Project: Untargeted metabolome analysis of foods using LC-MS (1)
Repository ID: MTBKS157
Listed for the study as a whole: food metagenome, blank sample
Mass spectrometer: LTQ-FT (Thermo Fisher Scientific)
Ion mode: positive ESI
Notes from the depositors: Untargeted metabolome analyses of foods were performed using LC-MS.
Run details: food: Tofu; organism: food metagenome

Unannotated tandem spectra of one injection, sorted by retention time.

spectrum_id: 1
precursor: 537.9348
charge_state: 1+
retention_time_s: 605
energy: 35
ms2:
  299.762: 1
  423.892: 7
  425.186: 7
  465.347: 4
  480.694: 1
  491.442: 15
  492.075: 100
  493.024: 27
  496.855: 6
  509.448: 18
  510.195: 24
  510.963: 3
  512.959: 4
  514.245: 4

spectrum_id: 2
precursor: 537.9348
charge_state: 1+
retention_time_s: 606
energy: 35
ms2:
  424.941: 13
  426.023: 8
  427.065: 6
  443.694: 3
  483.545: 4
  493.108: 33
  493.965: 100
  495.059: 10
  498.768: 6
  511.194: 13
  512.018: 37
  512.953: 3
  516.682: 5
  522.088: 5

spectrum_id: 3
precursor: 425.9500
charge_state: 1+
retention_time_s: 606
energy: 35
ms2:
  309.944: 1
  310.937: 5
  311.971: 6
  313.015: 8
  352.892: 2
  371.176: 2
  379.087: 2
  384.869: 100
  397.479: 1
  402.434: 19
  408.232: 3
  413.012: 2
  416.733: 1

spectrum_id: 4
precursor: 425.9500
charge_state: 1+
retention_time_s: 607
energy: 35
ms2:
  313.042: 1
  384.884: 100

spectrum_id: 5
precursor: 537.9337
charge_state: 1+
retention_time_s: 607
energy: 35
ms2:
  262.153: 6
  341.844: 6
  425.964: 26
  427.045: 13
  492.991: 15
  494.074: 100
  494.945: 35
  498.930: 11
  511.322: 21
  512.094: 29
  513.188: 6
  516.720: 32
  522.155: 14
  530.528: 4

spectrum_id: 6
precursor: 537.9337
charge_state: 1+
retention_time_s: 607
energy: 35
ms2:
  208.976: 5
  424.966: 19
  425.894: 7
  442.896: 4
  491.289: 6
  493.003: 100
  494.081: 10
  497.157: 4
  497.993: 11
  510.932: 23
  511.887: 4
  518.704: 6
  521.282: 4
  532.871: 8

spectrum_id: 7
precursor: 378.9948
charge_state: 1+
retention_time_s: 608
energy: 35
ms2:
  305.010: 53
  321.175: 32
  322.817: 48
  335.238: 29
  336.138: 46
  338.059: 96
  343.027: 52
  344.146: 40
  352.037: 100
  355.230: 73
  356.217: 36
  357.041: 87
  366.043: 57
  369.806: 82

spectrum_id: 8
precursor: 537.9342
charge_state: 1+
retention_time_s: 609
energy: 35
ms2:
  425.218: 22
  426.136: 9
  494.039: 100
  495.027: 23
  504.328: 14
  508.108: 11
  509.940: 9
  511.861: 63
  513.169: 15
  514.676: 13
  516.361: 26
  517.136: 14
  522.190: 30
  523.440: 19

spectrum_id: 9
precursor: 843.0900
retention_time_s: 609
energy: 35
ms2:
  413.945: 45
  700.922: 100
  729.316: 44
  825.221: 100

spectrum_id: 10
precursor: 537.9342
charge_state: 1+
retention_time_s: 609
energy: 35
ms2:
  358.061: 6
  425.310: 18
  464.926: 6
  466.128: 12
  492.932: 100
  494.268: 15
  497.212: 20
  502.475: 8
  508.167: 8
  509.170: 8
  510.381: 6
  511.014: 27
  515.378: 9
  517.738: 11

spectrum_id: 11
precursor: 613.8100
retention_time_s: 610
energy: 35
ms2:
  357.106: 5
  357.962: 3
  500.218: 8
  518.013: 3
  539.217: 2
  557.939: 4
  566.945: 94
  568.013: 100
  576.045: 5
  584.259: 11
  585.281: 17
  586.080: 3
  596.658: 3
  597.929: 7

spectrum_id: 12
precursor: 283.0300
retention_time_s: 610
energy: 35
ms2:
  242.030: 100
  259.710: 22
  262.094: 1
  265.177: 9
  274.016: 3

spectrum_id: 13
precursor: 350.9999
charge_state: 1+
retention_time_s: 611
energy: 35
ms2:
  102.948: 15
  177.115: 14
  196.038: 18
  270.118: 12
  273.218: 9
  283.172: 12
  307.347: 30
  310.077: 75
  322.995: 9
  325.977: 7
  328.028: 100
  333.309: 98
  341.230: 21
  342.249: 26

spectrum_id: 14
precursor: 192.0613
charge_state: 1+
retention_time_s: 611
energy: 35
ms2:
  84.110: 7
  137.874: 17
  150.872: 2
  158.934: 4
  171.209: 66
  185.107: 100

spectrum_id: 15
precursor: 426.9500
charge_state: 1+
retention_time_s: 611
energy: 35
ms2:
  312.207: 3
  345.169: 7
  352.389: 3
  369.211: 2
  373.164: 2
  380.938: 6
  385.105: 21
  386.012: 100
  398.980: 3
  404.343: 6
  406.070: 4
  408.200: 3
  409.124: 7
  417.042: 3

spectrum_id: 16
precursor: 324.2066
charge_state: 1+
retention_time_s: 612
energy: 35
ms2:
  212.184: 3
  268.235: 100
  283.110: 6
  300.685: 1
  301.893: 1

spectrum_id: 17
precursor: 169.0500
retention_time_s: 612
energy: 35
ms2:
  127.880: 100
  145.928: 10

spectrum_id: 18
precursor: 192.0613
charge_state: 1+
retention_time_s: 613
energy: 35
ms2:
  117.092: 3
  125.017: 5
  151.825: 100
  184.031: 8

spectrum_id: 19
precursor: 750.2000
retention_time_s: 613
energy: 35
ms2:
  308.223: 30
  417.360: 36
  498.485: 11
  570.363: 7
  579.300: 42
  588.336: 54
  636.822: 19
  639.962: 13
  660.636: 74
  669.306: 100
  670.156: 14
  676.792: 14
  700.980: 31
  703.907: 41

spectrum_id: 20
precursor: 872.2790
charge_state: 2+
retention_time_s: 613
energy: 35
ms2:
  386.281: 16
  528.018: 15
  548.379: 16
  629.419: 15
  681.395: 16
  701.569: 26
  710.401: 35
  761.817: 100
  770.797: 18
  791.342: 28
  791.954: 16
  977.563: 13
  1096.249: 33
  1508.871: 13

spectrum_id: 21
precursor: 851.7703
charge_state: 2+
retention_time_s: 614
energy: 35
ms2:
  588.351: 20
  608.776: 27
  609.422: 28
  680.737: 24
  689.888: 60
  690.614: 29
  731.323: 17
  738.132: 19
  750.485: 76
  761.752: 37
  762.555: 23
  770.992: 100
  833.406: 25
  923.321: 17

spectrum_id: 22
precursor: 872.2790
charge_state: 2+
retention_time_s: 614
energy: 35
ms2:
  509.274: 8
  548.510: 20
  599.690: 13
  600.312: 9
  629.287: 18
  629.909: 11
  680.888: 26
  710.472: 41
  762.021: 54
  770.859: 8
  782.334: 13
  791.595: 100
  1096.318: 13
  1258.349: 13

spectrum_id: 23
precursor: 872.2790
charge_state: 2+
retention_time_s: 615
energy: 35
ms2:
  548.714: 9
  600.426: 10
  630.015: 36
  669.558: 7
  681.084: 13
  710.702: 40
  730.993: 8
  762.550: 76
  771.515: 14
  782.975: 24
  791.942: 100
  1096.274: 13
  1097.498: 8
  1259.343: 15

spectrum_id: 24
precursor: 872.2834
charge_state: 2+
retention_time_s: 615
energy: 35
ms2:
  548.434: 20
  600.002: 18
  629.348: 30
  680.886: 33
  701.420: 17
  710.222: 63
  761.760: 37
  762.363: 18
  770.883: 18
  782.377: 11
  782.977: 12
  791.588: 100
  1096.007: 17
  1258.380: 13

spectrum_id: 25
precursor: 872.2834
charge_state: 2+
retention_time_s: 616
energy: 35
ms2:
  548.507: 25
  599.795: 14
  629.383: 24
  680.703: 23
  681.329: 17
  710.541: 61
  761.759: 52
  762.528: 53
  770.972: 12
  782.759: 13
  791.501: 100
  1096.279: 11
  1097.570: 11
  1258.500: 12

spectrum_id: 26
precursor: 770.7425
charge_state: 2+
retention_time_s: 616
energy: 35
ms2:
  446.781: 24
  519.468: 8
  527.692: 22
  588.247: 13
  600.206: 9
  608.868: 19
  669.580: 46
  671.235: 17
  680.688: 22
  681.540: 7
  689.753: 100
  690.473: 16
  893.064: 15
  1055.038: 16

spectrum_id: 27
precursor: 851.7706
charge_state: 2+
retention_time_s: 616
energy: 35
ms2:
  527.921: 23
  588.446: 24
  608.970: 47
  669.904: 28
  680.786: 65
  689.803: 79
  750.415: 76
  761.710: 39
  771.042: 100
  792.314: 17
  833.246: 57
  834.227: 30
  1055.437: 32
  1217.319: 43

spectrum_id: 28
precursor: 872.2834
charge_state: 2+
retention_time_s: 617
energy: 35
ms2:
  600.487: 39
  630.046: 56
  702.053: 19
  710.898: 84
  762.303: 47
  763.039: 26
  782.912: 40
  791.956: 100
  792.782: 51
  1097.656: 35
  1098.524: 18
  1259.235: 21
  1260.511: 19
  1680.782: 20

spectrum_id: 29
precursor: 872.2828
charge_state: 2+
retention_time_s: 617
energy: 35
ms2:
  518.728: 9
  548.290: 26
  599.830: 21
  629.534: 19
  680.936: 30
  701.310: 11
  710.371: 30
  762.005: 62
  771.042: 21
  782.805: 11
  791.515: 100
  1096.435: 25
  1258.358: 13
  1719.760: 11

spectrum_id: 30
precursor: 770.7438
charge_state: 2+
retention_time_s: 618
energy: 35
ms2:
  446.616: 10
  527.782: 45
  588.516: 18
  599.614: 13
  608.860: 34
  660.454: 10
  669.297: 26
  669.903: 16
  671.124: 24
  680.917: 26
  689.837: 100
  731.180: 10
  893.172: 21
  1055.372: 33

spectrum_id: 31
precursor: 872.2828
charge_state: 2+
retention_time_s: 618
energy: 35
ms2:
  548.858: 17
  599.895: 51
  629.345: 65
  680.914: 48
  681.875: 15
  690.112: 30
  701.591: 18
  710.484: 88
  761.904: 100
  782.670: 37
  791.178: 82
  791.825: 63
  1096.402: 18
  1258.323: 21

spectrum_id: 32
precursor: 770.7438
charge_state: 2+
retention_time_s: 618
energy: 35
ms2:
  447.174: 22
  527.759: 32
  528.451: 17
  588.529: 23
  599.959: 19
  609.197: 22
  660.512: 12
  669.543: 36
  670.261: 13
  671.449: 24
  680.807: 31
  689.950: 100
  893.359: 14
  1055.342: 28

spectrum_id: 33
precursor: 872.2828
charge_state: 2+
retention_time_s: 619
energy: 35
ms2:
  518.837: 12
  548.621: 19
  600.087: 22
  600.849: 25
  629.987: 34
  681.555: 42
  710.441: 41
  711.479: 26
  762.504: 84
  771.906: 14
  782.959: 24
  792.010: 100
  1259.558: 14
  1733.368: 15

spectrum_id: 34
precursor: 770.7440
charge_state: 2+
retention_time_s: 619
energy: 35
ms2:
  437.862: 47
  446.801: 23
  528.101: 61
  555.399: 23
  608.926: 73
  660.044: 22
  669.220: 72
  672.127: 34
  680.705: 59
  689.846: 100
  833.252: 31
  893.341: 46
  1055.229: 41
  1217.688: 27

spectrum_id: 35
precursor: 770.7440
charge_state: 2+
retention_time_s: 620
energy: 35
ms2:
  446.983: 11
  527.883: 26
  599.524: 10
  608.893: 42
  609.577: 13
  669.436: 33
  671.192: 12
  680.762: 17
  681.952: 9
  690.044: 100
  893.394: 13
  894.401: 9
  1055.970: 11
  1057.031: 12

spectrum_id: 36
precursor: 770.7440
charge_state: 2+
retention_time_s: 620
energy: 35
ms2:
  446.985: 14
  447.703: 16
  519.455: 20
  527.950: 35
  528.899: 21
  600.341: 12
  609.080: 73
  609.817: 25
  669.659: 43
  681.362: 15
  690.209: 100
  691.027: 67
  893.221: 12
  1056.376: 21

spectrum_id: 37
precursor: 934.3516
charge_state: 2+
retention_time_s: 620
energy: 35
ms2:
  672.621: 32
  844.217: 29
  911.006: 44
  1641.795: 60
  1712.971: 16
  1801.406: 29
  1810.298: 31
  1826.309: 48
  1831.085: 30
  1844.403: 100
  1849.731: 32
  1851.891: 32
  1857.723: 28
  1865.682: 24

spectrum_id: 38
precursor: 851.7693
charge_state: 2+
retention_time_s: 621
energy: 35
ms2:
  527.684: 20
  599.639: 26
  608.774: 62
  680.775: 44
  689.605: 71
  690.334: 33
  750.459: 100
  761.920: 46
  770.809: 96
  833.295: 70
  834.200: 22
  923.232: 39
  1055.469: 32
  1217.310: 37

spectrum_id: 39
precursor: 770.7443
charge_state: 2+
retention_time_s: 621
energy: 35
ms2:
  446.821: 32
  518.796: 21
  527.880: 72
  600.082: 25
  609.044: 71
  669.438: 84
  670.367: 19
  671.305: 30
  680.953: 43
  689.658: 100
  690.365: 71
  731.305: 22
  893.231: 39
  1055.284: 38

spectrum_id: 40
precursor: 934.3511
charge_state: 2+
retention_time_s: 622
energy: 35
ms2:
  327.064: 53
  479.796: 49
  773.115: 46
  801.838: 44
  884.488: 54
  885.444: 47
  887.877: 43
  911.590: 58
  1760.660: 79
  1821.105: 44
  1825.031: 100
  1828.220: 43
  1844.743: 44
  1862.988: 47

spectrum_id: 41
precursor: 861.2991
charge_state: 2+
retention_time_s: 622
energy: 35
ms2:
  516.274: 34
  600.808: 32
  748.234: 78
  815.208: 100
  837.955: 49
  851.953: 46
  1071.374: 21
  1098.426: 38
  1358.489: 27
  1583.446: 34
  1630.564: 33
  1653.540: 27
  1661.659: 21
  1674.222: 21

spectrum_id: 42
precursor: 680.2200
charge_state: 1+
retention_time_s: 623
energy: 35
ms2:
  204.077: 2
  252.092: 2
  270.061: 2
  288.171: 4
  306.220: 6
  324.203: 100
  500.481: 1
  518.409: 2

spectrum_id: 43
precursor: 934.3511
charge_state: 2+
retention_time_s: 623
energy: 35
ms2:
  623.204: 5
  710.600: 4
  1059.344: 4
  1188.009: 5
  1558.925: 9
  1559.598: 16
  1673.112: 5
  1703.660: 9
  1715.476: 7
  1721.147: 100
  1770.175: 11
  1817.543: 11
  1849.796: 4
  1868.835: 62

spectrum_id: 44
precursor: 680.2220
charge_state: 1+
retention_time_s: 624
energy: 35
ms2:
  206.073: 1
  240.262: 1
  288.121: 3
  306.112: 7
  324.217: 100
  518.300: 8
  664.276: 3

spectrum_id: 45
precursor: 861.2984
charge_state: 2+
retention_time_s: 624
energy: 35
ms2:
  329.161: 30
  771.480: 74
  1088.398: 20
  1609.974: 100
  1681.103: 28
  1688.346: 14
  1706.609: 20
  1707.996: 32

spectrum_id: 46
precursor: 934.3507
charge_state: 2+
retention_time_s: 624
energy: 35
ms2:
  916.792: 23
  1739.245: 18
  1759.456: 14
  1780.397: 9
  1802.578: 30
  1805.237: 27
  1814.628: 14
  1823.036: 27
  1829.108: 12
  1840.015: 11
  1845.049: 13
  1850.492: 13
  1861.012: 100
  1865.519: 11

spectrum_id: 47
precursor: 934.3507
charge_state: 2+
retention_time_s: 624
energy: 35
ms2:
  719.672: 3
  1161.312: 2
  1396.902: 2
  1500.745: 3
  1558.688: 7
  1559.438: 6
  1703.569: 6
  1721.173: 100
  1776.512: 3
  1809.369: 3
  1813.415: 4
  1826.343: 26
  1842.827: 3
  1861.667: 3

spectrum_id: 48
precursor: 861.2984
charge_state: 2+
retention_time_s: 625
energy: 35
ms2:
  388.629: 20
  618.884: 100
  715.399: 16
  773.314: 81
  863.090: 42
  1087.604: 58
  1663.151: 36
  1696.190: 73
  1704.031: 47
  1713.283: 19

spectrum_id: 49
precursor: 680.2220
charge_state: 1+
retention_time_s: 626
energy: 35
ms2:
  270.115: 2
  284.753: 1
  288.081: 3
  306.321: 7
  324.209: 100
  405.385: 1
  500.222: 1
  518.112: 8
  525.348: 1
  643.968: 1

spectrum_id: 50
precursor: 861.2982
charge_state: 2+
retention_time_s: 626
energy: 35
ms2:
  246.350: 33
  264.784: 28
  276.515: 17
  501.660: 37
  535.162: 24
  765.181: 100
  766.807: 19
  788.053: 70
  1286.116: 34
  1444.692: 28
  1649.278: 21
  1667.502: 12
  1686.250: 11
  1698.384: 26

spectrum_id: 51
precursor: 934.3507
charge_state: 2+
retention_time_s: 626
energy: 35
ms2:
  1693.069: 37
  1703.581: 34
  1720.869: 90
  1721.532: 100
  1769.638: 40
  1795.401: 19
  1805.409: 19
  1806.301: 18
  1817.594: 21
  1820.104: 25
  1842.044: 66
  1842.859: 22
  1850.410: 28
  1854.588: 63

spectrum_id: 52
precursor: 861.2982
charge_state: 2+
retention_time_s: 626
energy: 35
ms2:
  238.001: 37
  350.352: 41
  765.578: 100
  768.827: 35
  771.283: 67
  1500.201: 21
  1566.575: 21
  1698.535: 71
  1716.774: 18

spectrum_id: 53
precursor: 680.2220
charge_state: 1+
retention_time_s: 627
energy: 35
ms2:
  270.180: 2
  288.325: 2
  306.164: 5
  307.126: 3
  324.133: 100
  325.240: 31
  500.133: 1
  518.239: 7
  519.267: 3

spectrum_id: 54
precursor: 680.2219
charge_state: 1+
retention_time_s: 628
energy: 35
ms2:
  207.043: 1
  288.041: 2
  289.035: 2
  306.084: 5
  307.334: 3
  324.151: 100
  325.157: 48
  518.002: 8
  519.018: 4
  599.762: 2

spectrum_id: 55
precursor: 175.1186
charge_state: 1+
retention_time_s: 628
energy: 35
ms2:
  59.961: 18
  69.905: 3
  112.005: 5
  114.034: 2
  115.911: 35
  130.069: 28
  139.984: 2
  157.001: 90
  158.055: 100

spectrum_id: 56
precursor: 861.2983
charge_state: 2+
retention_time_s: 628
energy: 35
ms2:
  467.300: 23
  780.260: 37
  815.219: 37
  837.961: 45
  853.694: 100
  1063.604: 55
  1093.389: 25
  1401.166: 29
  1521.566: 16
  1593.431: 36
  1642.450: 12
  1644.880: 36
  1684.627: 56
  1706.930: 24

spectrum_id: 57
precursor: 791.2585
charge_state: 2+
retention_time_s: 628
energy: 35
ms2:
  467.279: 12
  548.313: 38
  599.863: 34
  629.469: 55
  671.205: 12
  680.678: 66
  681.307: 48
  689.885: 17
  701.480: 12
  710.507: 100
  731.212: 9
  893.193: 10
  934.332: 27
  1096.293: 27

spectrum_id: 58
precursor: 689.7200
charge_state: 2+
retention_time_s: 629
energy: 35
ms2:
  365.691: 29
  446.819: 48
  507.329: 12
  509.250: 12
  527.805: 15
  579.166: 11
  588.419: 17
  599.246: 12
  608.766: 100
  609.471: 24
  671.136: 12
  731.299: 28
  893.363: 21
  1055.438: 12

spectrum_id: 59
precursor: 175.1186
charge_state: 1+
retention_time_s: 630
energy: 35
ms2:
  59.967: 16
  69.892: 2
  71.897: 1
  111.982: 5
  114.040: 3
  116.034: 35
  129.980: 26
  139.984: 3
  156.994: 88
  158.065: 100

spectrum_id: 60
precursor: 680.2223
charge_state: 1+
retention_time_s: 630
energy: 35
ms2:
  270.194: 2
  288.150: 3
  306.123: 3
  307.174: 3
  324.161: 100
  325.210: 51
  518.240: 7
  519.171: 5
  526.826: 2
  600.044: 2
  612.853: 2
  635.054: 2
  650.858: 1
  662.226: 1
